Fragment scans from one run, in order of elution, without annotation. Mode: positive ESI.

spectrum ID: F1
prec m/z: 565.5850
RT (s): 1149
m/z | 相対強度
124.0437 | 0.075
137.0651 | 0.075
141.0835 | 0.093
162.0226 | 0.078
173.0963 | 0.105
180.0460 | 0.094
180.1102 | 0.078
195.0474 | 0.076
210.0563 | 0.088
211.1250 | 0.156
212.0369 | 0.080
217.1104 | 0.080
223.0964 | 0.078
249.1891 | 0.109
281.2939 | 0.117
282.2797 | 1.000
283.2752 | 0.096
283.2865 | 0.144
292.1552 | 0.082
293.9236 | 0.099
295.9409 | 0.086
299.3034 | 0.329
300.3204 | 0.077
301.1999 | 0.078
309.2167 | 0.076
309.3293 | 0.104
310.3112 | 0.873
311.9488 | 0.075
313.9400 | 0.109
314.9378 | 0.072
327.3376 | 0.189
328.3468 | 0.104
330.0898 | 0.070
412.0929 | 0.086
477.1978 | 0.177
562.3673 | 0.080

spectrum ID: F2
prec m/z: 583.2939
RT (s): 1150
m/z | 相対強度
94.9495 | 0.423
115.0766 | 0.396
121.0993 | 0.389
131.0863 | 0.403
142.0486 | 0.345
170.0433 | 0.263
172.0394 | 0.259
181.0916 | 0.365
206.0871 | 0.440
211.1467 | 0.290
226.0706 | 0.314
233.1121 | 0.375
245.1569 | 0.263
279.2837 | 0.314
293.1804 | 0.348
293.2207 | 0.406
295.1066 | 0.406
297.2942 | 0.297
307.0615 | 0.444
308.0757 | 0.276
319.2366 | 0.283
339.1031 | 0.266
351.1142 | 0.311
377.2005 | 0.263
382.2280 | 0.338
388.2295 | 0.280
432.2281 | 0.331
451.2731 | 0.263
460.9307 | 0.297
475.9922 | 0.546
515.2806 | 0.539
537.2781 | 0.358
558.0266 | 1.000
562.2163 | 0.335
564.2123 | 0.341
580.3460 | 0.304

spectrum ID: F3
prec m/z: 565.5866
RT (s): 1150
m/z | 相対強度
123.0417 | 0.067
170.0964 | 0.061
192.1064 | 0.085
205.1141 | 0.074
231.0823 | 0.062
250.1957 | 0.059
279.1736 | 0.064
281.3127 | 0.071
282.2781 | 1.000
283.2846 | 0.125
289.0945 | 0.058
297.9448 | 0.117
299.3036 | 0.245
300.3061 | 0.211
309.3297 | 0.203
310.3100 | 0.841
311.3111 | 0.117
311.9330 | 0.073
312.9371 | 0.104
319.0632 | 0.058
327.3331 | 0.115
328.3661 | 0.078
329.2899 | 0.060
337.1133 | 0.070
338.0782 | 0.068
346.1168 | 0.061
350.9906 | 0.059
357.9270 | 0.057
405.2374 | 0.058
432.2862 | 0.065
460.1088 | 0.061
461.0332 | 0.058
521.1827 | 0.065
529.3188 | 0.066
562.3167 | 0.076
563.3077 | 0.068

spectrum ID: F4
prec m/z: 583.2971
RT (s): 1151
m/z | 相対強度
130.0744 | 0.487
141.0431 | 0.412
153.0751 | 0.472
158.1189 | 0.457
160.0600 | 0.563
183.1118 | 0.382
191.1037 | 0.678
201.1136 | 0.372
204.9858 | 0.437
215.0288 | 0.417
217.0339 | 0.523
223.1133 | 0.487
224.0672 | 0.412
225.1064 | 0.528
226.1206 | 0.392
233.1588 | 0.492
235.9406 | 0.392
245.0867 | 0.472
255.0877 | 0.442
257.0210 | 0.683
283.1467 | 0.553
292.1397 | 0.497
295.0742 | 0.528
295.1145 | 0.397
307.1007 | 0.382
337.2235 | 0.608
350.1284 | 0.377
364.1443 | 0.382
392.2446 | 0.397
430.0595 | 0.437
431.2643 | 0.382
471.1642 | 0.382
521.3688 | 0.477
537.1980 | 0.407
541.2249 | 0.377
558.0166 | 1.000

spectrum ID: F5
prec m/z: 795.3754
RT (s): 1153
m/z | 相対強度
120.0804 | 0.781
136.0826 | 0.702
141.1253 | 0.531
153.0973 | 0.671
220.1412 | 0.726
237.1787 | 0.573
259.1213 | 0.537
263.0966 | 0.598
267.1041 | 1.000
288.1533 | 0.591
288.1795 | 0.537
312.1718 | 0.640
328.1499 | 0.531
337.2502 | 0.720
345.0901 | 0.549
347.0069 | 0.586
347.0383 | 0.531
394.3253 | 0.695
428.1637 | 0.604
432.1815 | 0.573
435.1187 | 0.549
443.0836 | 0.591
451.1878 | 0.543
470.1253 | 0.586
476.0520 | 0.750
500.0469 | 0.543
512.2394 | 0.531
513.0378 | 0.586
533.1624 | 0.543
639.2125 | 0.591
657.3087 | 0.524
659.3327 | 0.610
705.3394 | 0.933
706.3640 | 0.671
749.3201 | 0.677
793.4957 | 0.524

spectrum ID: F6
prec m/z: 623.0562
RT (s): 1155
m/z | 相対強度
248.9804 | 0.041
269.9346 | 0.058
289.9436 | 0.064
290.9257 | 0.061
291.9375 | 0.071
329.9541 | 0.048
331.9525 | 0.106
333.9478 | 0.046
349.9616 | 0.043
351.9603 | 0.138
353.9565 | 0.074
373.9660 | 0.056
393.9709 | 0.245
413.9773 | 0.152
415.9716 | 0.153
455.9872 | 0.235
457.9816 | 0.069
475.9960 | 0.205
477.9886 | 0.370
540.0060 | 1.000
541.0092 | 0.137
558.0195 | 0.346
559.0215 | 0.072

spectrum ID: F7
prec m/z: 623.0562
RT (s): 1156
m/z | 相対強度
269.9321 | 0.050
289.9417 | 0.048
291.9372 | 0.049
331.9568 | 0.135
333.9507 | 0.042
351.9601 | 0.095
353.9519 | 0.048
371.9696 | 0.066
373.9662 | 0.048
393.9728 | 0.286
395.9662 | 0.057
413.9763 | 0.166
415.9737 | 0.144
455.9864 | 0.210
457.9836 | 0.096
475.9926 | 0.272
477.9884 | 0.395
478.9883 | 0.055
540.0073 | 1.000
541.0089 | 0.107
558.0189 | 0.366

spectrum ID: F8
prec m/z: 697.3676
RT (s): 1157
m/z | 相対強度
112.1157 | 0.674
137.0587 | 0.520
141.0841 | 0.572
175.1227 | 0.583
219.1308 | 0.617
223.0365 | 0.469
231.1029 | 1.000
233.1110 | 0.566
235.1631 | 0.714
243.1269 | 0.583
245.0738 | 0.531
249.1602 | 0.486
253.0316 | 0.554
255.9667 | 0.663
258.1731 | 0.486
263.2089 | 0.491
277.1857 | 0.509
279.1060 | 0.474
292.1718 | 0.531
293.1516 | 0.526
299.3125 | 0.497
320.2324 | 0.646
337.0974 | 0.669
347.1254 | 0.754
367.1486 | 0.520
377.1530 | 0.640
426.2861 | 0.680
445.2299 | 0.497
449.0284 | 0.497
475.2034 | 0.526
483.0464 | 0.509
525.2158 | 0.829
536.2358 | 0.583
538.1984 | 0.531
666.0940 | 0.509
695.4147 | 0.743

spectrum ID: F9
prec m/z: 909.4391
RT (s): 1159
m/z | 相対強度
112.0751 | 0.661
142.9372 | 0.864
169.0811 | 0.873
188.1473 | 0.890
217.0804 | 0.813
219.0515 | 0.763
222.0807 | 0.627
234.0284 | 0.703
249.8417 | 0.940
272.1435 | 0.855
329.1277 | 0.653
333.2746 | 0.644
337.1171 | 0.754
351.2215 | 0.763
355.0775 | 0.703
365.1792 | 0.864
372.9943 | 0.695
396.1108 | 0.695
405.0203 | 0.813
433.3096 | 0.627
449.0292 | 0.653
459.1841 | 0.830
459.6636 | 0.940
494.1535 | 0.703
519.1321 | 0.644
554.0107 | 0.712
586.2506 | 0.635
592.4998 | 0.669
610.3007 | 0.661
614.1871 | 0.695
793.3565 | 0.669
820.4329 | 0.703
833.5807 | 0.653
906.4573 | 0.653
907.3137 | 0.635
907.4023 | 1.000

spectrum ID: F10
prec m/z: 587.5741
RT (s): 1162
m/z | 相対強度
129.0525 | 0.494
141.0520 | 0.500
142.0838 | 0.524
157.0821 | 0.506
165.0853 | 0.488
181.0938 | 0.616
184.0574 | 0.500
201.1613 | 0.622
209.0550 | 0.622
216.9189 | 0.555
229.0915 | 0.537
235.1127 | 0.512
240.0458 | 0.622
241.0616 | 0.604
244.1202 | 0.720
245.1315 | 0.811
269.1331 | 0.640
271.0356 | 0.518
281.0209 | 0.549
294.0987 | 0.567
295.1643 | 0.518
319.2108 | 0.549
320.1411 | 0.488
322.2367 | 0.652
322.3136 | 0.695
323.1121 | 0.622
364.1365 | 0.488
385.1630 | 0.530
413.9504 | 0.482
441.2012 | 0.476
442.1769 | 0.610
534.3046 | 0.634
543.3237 | 0.500
557.9868 | 1.000
571.4045 | 0.482
584.2764 | 0.476

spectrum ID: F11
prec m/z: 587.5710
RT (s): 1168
m/z | 相対強度
110.0732 | 0.503
121.1022 | 0.569
124.0905 | 0.648
138.1189 | 0.515
155.1258 | 0.636
168.1025 | 0.757
172.9246 | 0.497
173.0803 | 0.551
179.0643 | 0.527
186.1222 | 0.473
187.0651 | 0.436
188.1178 | 0.509
190.9403 | 0.636
193.0807 | 0.588
213.0901 | 0.545
221.1009 | 0.721
223.0115 | 0.479
277.1502 | 1.000
289.1685 | 0.630
294.2196 | 0.454
296.2902 | 0.473
305.2042 | 0.436
306.1538 | 0.454
309.2069 | 0.491
319.2271 | 0.691
324.1684 | 0.582
333.2052 | 0.854
335.2134 | 0.515
365.1084 | 0.515
493.9941 | 0.460
550.1708 | 0.497
558.0204 | 0.951
558.2016 | 0.709
559.0214 | 0.679
585.2759 | 0.715
586.0380 | 0.467

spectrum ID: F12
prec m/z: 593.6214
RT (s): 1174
m/z | 相対強度
113.0728 | 0.043
123.0400 | 0.045
132.0077 | 0.043
149.1060 | 0.054
172.9275 | 0.041
179.1006 | 0.059
215.0728 | 0.042
239.1098 | 0.050
249.1552 | 0.043
282.2777 | 0.054
298.1566 | 0.041
309.3282 | 0.156
310.3099 | 1.000
311.3130 | 0.263
312.2629 | 0.046
312.3173 | 0.074
327.3375 | 0.232
328.3472 | 0.051
335.1839 | 0.043
362.0066 | 0.041
423.0356 | 0.051
500.2591 | 0.049
591.5936 | 0.066

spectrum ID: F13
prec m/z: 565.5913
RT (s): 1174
m/z | 相対強度
281.2950 | 0.112
282.2788 | 0.924
283.2776 | 0.188
295.9399 | 0.044
297.9427 | 0.061
299.3089 | 0.073
300.3204 | 0.058
309.3224 | 0.193
310.3093 | 1.000
311.3127 | 0.182
327.3384 | 0.137
328.3373 | 0.076
477.2023 | 0.044
519.1967 | 0.041

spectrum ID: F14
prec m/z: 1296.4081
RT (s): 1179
m/z | 相対強度
149.0476 | 0.045
221.0849 | 0.044
239.0960 | 0.190
241.1091 | 0.043
267.9963 | 0.056
285.0110 | 0.068
297.0827 | 0.159
299.0607 | 0.242
301.0564 | 0.081
303.0078 | 0.047
304.0216 | 0.042
313.1120 | 0.067
321.2397 | 0.042
355.0714 | 1.000
356.0700 | 0.331
357.0652 | 0.246
358.0739 | 0.053
358.9929 | 0.069
359.0297 | 0.212
360.0327 | 0.079
361.0273 | 0.061
371.1012 | 0.870
372.1017 | 0.231
373.0913 | 0.323
375.0862 | 0.057
415.0437 | 0.081
429.0912 | 0.482
430.0895 | 0.157
431.0869 | 0.225
445.1291 | 0.188
446.1241 | 0.207
447.1169 | 0.068
503.1065 | 0.129
504.1169 | 0.058
519.1591 | 0.044
958.8083 | 0.046

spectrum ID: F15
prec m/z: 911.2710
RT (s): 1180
m/z | 相対強度
123.0434 | 0.120
133.0844 | 0.085
135.1223 | 0.061
141.0148 | 0.065
142.9441 | 0.065
147.1027 | 0.075
214.0480 | 0.066
221.1959 | 0.070
259.0385 | 0.057
268.1250 | 0.067
280.1592 | 0.061
289.2187 | 0.076
298.0355 | 0.069
299.0561 | 0.060
323.1445 | 0.059
334.1459 | 0.066
451.2057 | 0.072
473.2184 | 0.082
484.1893 | 0.061
497.0020 | 0.066
502.4417 | 0.067
538.0554 | 0.059
549.1901 | 0.065
554.0088 | 1.000
554.1010 | 0.065
555.0190 | 0.081
555.9968 | 0.168
557.2881 | 0.058
579.2799 | 0.059
587.5550 | 0.089
588.5361 | 0.059
597.2857 | 0.065
720.3449 | 0.058
909.4380 | 0.109
909.5563 | 0.078
909.6091 | 0.081

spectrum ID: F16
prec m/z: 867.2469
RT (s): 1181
m/z | 相対強度
103.0742 | 0.099
121.0213 | 0.048
123.0372 | 0.043
147.0013 | 0.041
147.1056 | 0.047
169.0946 | 0.045
189.1256 | 0.042
194.1136 | 0.046
258.0305 | 0.040
271.1055 | 0.047
273.1571 | 0.047
296.1358 | 0.043
305.2539 | 0.056
326.2050 | 0.043
385.2392 | 0.046
391.2632 | 0.043
401.0547 | 0.047
424.1406 | 0.048
440.3568 | 0.043
447.0671 | 0.046
473.2557 | 0.044
488.0604 | 0.042
549.1953 | 0.042
554.0050 | 1.000
555.0060 | 0.100
556.0026 | 0.049
587.5430 | 0.045
595.2874 | 0.045
642.0425 | 0.059
712.3359 | 0.040
864.7810 | 0.046

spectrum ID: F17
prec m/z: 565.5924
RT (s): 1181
m/z | 相対強度
254.0014 | 0.043
281.2935 | 0.233
282.2766 | 0.812
283.2812 | 0.163
299.3077 | 0.196
300.3129 | 0.069
309.3265 | 0.150
310.3094 | 1.000
311.3135 | 0.297
311.9362 | 0.043
327.3306 | 0.117
328.3341 | 0.057
431.2162 | 0.056
477.2211 | 0.070
563.3344 | 0.073

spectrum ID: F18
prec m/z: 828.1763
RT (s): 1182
m/z | 相対強度
99.0806 | 0.478
123.0403 | 0.534
139.0714 | 0.972
165.0523 | 0.741
170.0982 | 0.455
182.1238 | 0.455
182.8898 | 0.517
185.0789 | 0.910
196.0693 | 0.461
201.1031 | 0.444
229.1019 | 0.831
233.1048 | 0.528
253.1108 | 0.438
257.1427 | 0.775
261.2531 | 0.461
305.1603 | 0.528
311.2957 | 0.640
323.1533 | 0.601
324.1078 | 0.494
330.1901 | 1.000
337.1401 | 0.517
377.2614 | 0.483
388.2572 | 0.506
413.2605 | 0.427
417.7556 | 0.489
418.1936 | 0.494
422.1158 | 0.528
484.0692 | 0.494
515.1804 | 0.444
525.4329 | 0.449
554.0161 | 0.522
571.3052 | 0.433
652.3243 | 0.433
811.3639 | 0.421
825.3965 | 0.719
826.3716 | 0.478

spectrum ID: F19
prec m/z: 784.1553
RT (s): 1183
m/z | 相対強度
117.0893 | 0.529
129.1013 | 0.540
141.0491 | 0.743
169.0842 | 0.464
184.0775 | 0.353
185.0559 | 0.314
185.0786 | 0.601
213.1154 | 0.337
215.1055 | 0.310
225.1223 | 0.314
226.1402 | 0.306
229.1019 | 1.000
235.1320 | 0.464
261.1055 | 0.322
269.1516 | 0.510
286.1645 | 0.720
297.0226 | 0.345
299.9869 | 0.456
312.1573 | 0.379
331.2370 | 0.326
342.2153 | 0.314
367.0130 | 0.368
432.1397 | 0.329
471.0972 | 0.341
522.0538 | 0.360
537.3246 | 0.375
549.2590 | 0.318
576.9660 | 0.306
593.2093 | 0.356
635.2865 | 0.475
670.6019 | 0.375
708.7689 | 0.429
763.3319 | 0.329
765.0692 | 0.364
781.3484 | 0.337
782.2658 | 0.306

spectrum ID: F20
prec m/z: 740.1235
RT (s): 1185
m/z | 相対強度
97.0704 | 0.249
112.0486 | 0.274
125.0543 | 0.389
141.0511 | 0.677
143.0680 | 0.247
145.0984 | 0.284
162.1314 | 0.249
170.1029 | 0.276
185.0737 | 0.396
192.1299 | 0.274
196.1293 | 0.301
197.0487 | 0.332
217.0987 | 0.213
222.9834 | 0.232
242.1346 | 1.000
243.1407 | 0.244
244.1644 | 0.232
299.1643 | 0.242
342.1522 | 0.222
359.0648 | 0.220
383.2266 | 0.279
397.0899 | 0.247
420.1400 | 0.222
421.1750 | 0.220
454.5073 | 0.244
470.1337 | 0.288
475.1151 | 0.259
509.3325 | 0.235
533.1514 | 0.262
534.1356 | 0.222
587.5345 | 0.374
683.2381 | 0.220
692.4715 | 0.269
693.3894 | 0.254
737.4484 | 0.218
737.5051 | 0.276

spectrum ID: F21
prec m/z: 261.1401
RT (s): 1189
m/z | 相対強度
104.0633 | 0.738
109.0713 | 0.665
119.0889 | 0.670
121.0639 | 0.647
134.0948 | 0.523
136.0773 | 0.591
137.0975 | 0.653
145.1051 | 0.420
158.0715 | 0.523
163.0501 | 0.562
167.0720 | 1.000
177.0808 | 0.437
201.0856 | 0.432
202.0984 | 0.415
256.9009 | 0.778

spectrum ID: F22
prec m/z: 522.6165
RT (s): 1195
m/z | 相対強度
115.0741 | 0.669
131.0119 | 0.648
132.9756 | 0.547
143.0829 | 0.540
146.1112 | 0.554
171.0120 | 0.511
172.9311 | 1.000
191.0676 | 0.576
193.0924 | 0.533
209.1614 | 0.547
231.0727 | 0.525
246.9432 | 0.511
255.2102 | 0.583
261.1211 | 0.698
263.1172 | 0.568
269.0864 | 0.720
270.9686 | 0.626
271.2061 | 0.712
282.2784 | 0.518
283.1179 | 0.511
285.0066 | 0.741
317.2235 | 0.677
317.9833 | 0.518
320.0501 | 0.712
323.1374 | 0.612
323.2711 | 0.705
341.1097 | 0.597
348.1900 | 0.604
367.1480 | 0.698
369.3862 | 0.547
387.3307 | 0.842
427.3024 | 0.878
431.2457 | 0.626
457.2147 | 0.554
461.3160 | 0.568
519.3303 | 0.849

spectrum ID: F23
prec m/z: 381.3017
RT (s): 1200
m/z | 相対強度
103.9401 | 0.093
112.0727 | 0.172
126.0914 | 0.188
126.9690 | 0.079
164.1083 | 0.077
166.0827 | 0.083
176.0797 | 0.092
178.0412 | 0.106
178.0916 | 0.128
178.1278 | 0.132
180.1022 | 0.077
193.0768 | 0.110
206.1178 | 0.134
211.0974 | 0.088
211.1360 | 0.092
218.1603 | 0.088
225.1603 | 0.134
234.1153 | 0.741
235.1208 | 0.151
236.1178 | 0.162
263.1375 | 0.117
263.1758 | 0.252
265.1691 | 0.109
279.1711 | 0.146
291.1674 | 0.673
292.1751 | 0.153
293.1900 | 0.164
295.1887 | 0.090
309.2294 | 0.114
322.2087 | 0.156
336.2283 | 1.000
337.2347 | 0.199
340.1301 | 0.093
364.1730 | 0.094
379.1798 | 0.091
379.2653 | 0.162

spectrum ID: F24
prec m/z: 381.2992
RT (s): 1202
m/z | 相対強度
98.0564 | 0.105
106.0673 | 0.080
112.0727 | 0.192
126.0927 | 0.326
137.0920 | 0.072
158.1329 | 0.074
162.1072 | 0.104
165.1072 | 0.082
178.0608 | 0.094
178.1271 | 0.077
180.1019 | 0.348
182.1202 | 0.120
183.0043 | 0.068
184.8858 | 0.069
206.1205 | 0.157
215.0267 | 0.073
223.1063 | 0.072
225.1588 | 0.268
234.1096 | 0.394
235.1196 | 0.210
236.1286 | 0.194
237.1113 | 0.087
238.1250 | 0.095
263.1277 | 0.096
263.1709 | 0.124
265.1555 | 0.072
279.1733 | 0.175
291.1752 | 0.817
292.1770 | 0.198
321.1411 | 0.075
322.2254 | 0.104
334.1491 | 0.084
336.2270 | 1.000
337.2336 | 0.246
344.2194 | 0.077
379.1866 | 0.096

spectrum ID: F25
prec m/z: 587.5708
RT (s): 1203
m/z | 相対強度
119.0858 | 0.497
125.0857 | 0.612
160.9965 | 0.532
173.0805 | 0.930
189.0546 | 0.676
192.9154 | 0.526
195.1010 | 0.509
197.0287 | 0.468
216.9298 | 0.589
217.1071 | 0.497
219.0548 | 0.647
232.0609 | 0.456
240.0345 | 0.526
251.0310 | 1.000
257.2423 | 0.456
282.3047 | 0.474
283.0483 | 0.468
295.1626 | 0.618
297.0901 | 0.572
305.2438 | 0.485
319.0255 | 0.480
323.3228 | 0.509
325.0564 | 0.509
341.0078 | 0.561
343.0389 | 0.468
343.1161 | 0.532
387.0101 | 0.589
397.3121 | 0.480
405.1887 | 0.520
420.9808 | 0.445
435.1659 | 0.572
469.4251 | 0.491
558.0050 | 0.514
559.0196 | 0.561
564.9810 | 0.468
585.5297 | 0.792

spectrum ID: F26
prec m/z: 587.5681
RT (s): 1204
m/z | 相対強度
119.0095 | 0.369
133.0881 | 0.323
151.1114 | 0.331
158.9639 | 1.000
197.1035 | 0.331
198.9670 | 0.365
208.8973 | 0.292
208.9837 | 0.300
217.1101 | 0.369
218.0335 | 0.311
237.1154 | 0.296
239.0530 | 0.308
247.1331 | 0.335
251.0361 | 0.646
262.9615 | 0.400
268.1643 | 0.308
272.0312 | 0.361
341.2020 | 0.300
346.3209 | 0.373
359.0963 | 0.300
361.1596 | 0.308
384.8461 | 0.296
387.3419 | 0.315
393.0119 | 0.292
430.0486 | 0.342
435.1747 | 0.304
464.9513 | 0.285
540.1201 | 0.315
543.3305 | 0.296
558.0212 | 0.358
566.5425 | 0.296
571.1801 | 0.292
584.2160 | 0.465
584.2972 | 0.373
585.4532 | 0.335
585.5349 | 0.650

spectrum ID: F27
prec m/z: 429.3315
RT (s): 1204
m/z | 相対強度
111.1236 | 0.224
123.0765 | 0.271
138.0893 | 0.182
148.9302 | 0.196
152.0751 | 0.231
158.9619 | 0.747
166.9925 | 0.293
167.0220 | 0.207
176.0617 | 0.164
177.0499 | 0.204
177.0701 | 0.158
193.1330 | 0.249
195.1028 | 0.176
203.0262 | 0.173
217.1081 | 0.273
226.9535 | 0.318
237.0875 | 0.162
238.1483 | 0.151
240.1409 | 0.227
255.0183 | 0.151
256.1103 | 0.191
257.1738 | 0.162
271.2046 | 0.273
293.1373 | 0.171
295.1287 | 0.180
298.1483 | 0.264
299.1785 | 0.202
319.0421 | 0.220
337.2010 | 0.200
363.0724 | 0.213
371.1730 | 0.180
372.1489 | 0.176
382.2362 | 0.262
386.1170 | 0.200
387.2282 | 0.180
427.2993 | 1.000

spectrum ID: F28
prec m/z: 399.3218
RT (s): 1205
m/z | 相対強度
113.0567 | 0.265
132.9877 | 0.404
137.0904 | 0.262
147.0014 | 0.268
150.0406 | 0.247
173.0774 | 0.299
184.8820 | 0.233
191.0210 | 0.204
214.0028 | 0.221
216.9225 | 0.329
217.0564 | 0.259
225.1296 | 0.262
234.1083 | 0.265
255.1604 | 0.314
286.1150 | 0.206
291.1707 | 0.567
292.1751 | 0.256
313.1159 | 0.273
336.2330 | 1.000
337.2299 | 0.486
343.2256 | 0.244
397.2901 | 0.215

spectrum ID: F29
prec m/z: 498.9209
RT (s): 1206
m/z | 相対強度
156.9853 | 0.100
158.9654 | 0.524
175.0328 | 0.045
176.1412 | 0.052
187.1503 | 0.049
209.0422 | 0.057
226.9502 | 1.000
228.9557 | 0.046
230.0833 | 0.053
237.0903 | 0.057
251.0319 | 0.051
251.1275 | 0.061
255.1252 | 0.049
263.1194 | 0.043
277.8414 | 0.047
279.1220 | 0.045
288.0666 | 0.051
289.1383 | 0.051
293.1014 | 0.042
296.2431 | 0.048
315.2107 | 0.050
323.2852 | 0.068
371.1626 | 0.042
385.8435 | 0.052
391.0998 | 0.060
392.2439 | 0.059
400.2097 | 0.050
433.2791 | 0.090
434.0023 | 0.056
440.0535 | 0.055
451.1180 | 0.046
451.2651 | 0.180
456.2596 | 0.064
481.2887 | 0.047
495.8282 | 0.089
497.3335 | 0.081

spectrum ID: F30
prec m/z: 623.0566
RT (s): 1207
m/z | 相対強度
158.9639 | 0.070
216.9238 | 0.173
218.9177 | 0.062
226.9514 | 0.178
270.9179 | 0.057
289.9400 | 0.067
310.9982 | 0.056
311.9399 | 0.054
329.9628 | 0.091
331.9545 | 0.207
332.9359 | 0.057
336.9392 | 0.082
336.9902 | 0.052
351.9570 | 0.071
353.9539 | 0.075
371.9711 | 0.057
373.9620 | 0.078
393.9750 | 0.252
396.9496 | 0.082
411.9805 | 0.055
412.9656 | 0.068
413.9818 | 0.113
415.9731 | 0.139
455.9806 | 0.274
457.9806 | 0.149
475.9907 | 0.238
477.9871 | 0.486
478.9916 | 0.108
496.0056 | 0.064
540.0078 | 1.000
541.0151 | 0.128
558.0121 | 0.342
559.0224 | 0.069
619.4359 | 0.112
620.4276 | 0.063
621.4230 | 0.076

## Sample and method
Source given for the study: Colostethus panamansis
MS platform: maXis
Medium: R2A broth
Extract: ethyl acetate
Setting: ventral skin
Project: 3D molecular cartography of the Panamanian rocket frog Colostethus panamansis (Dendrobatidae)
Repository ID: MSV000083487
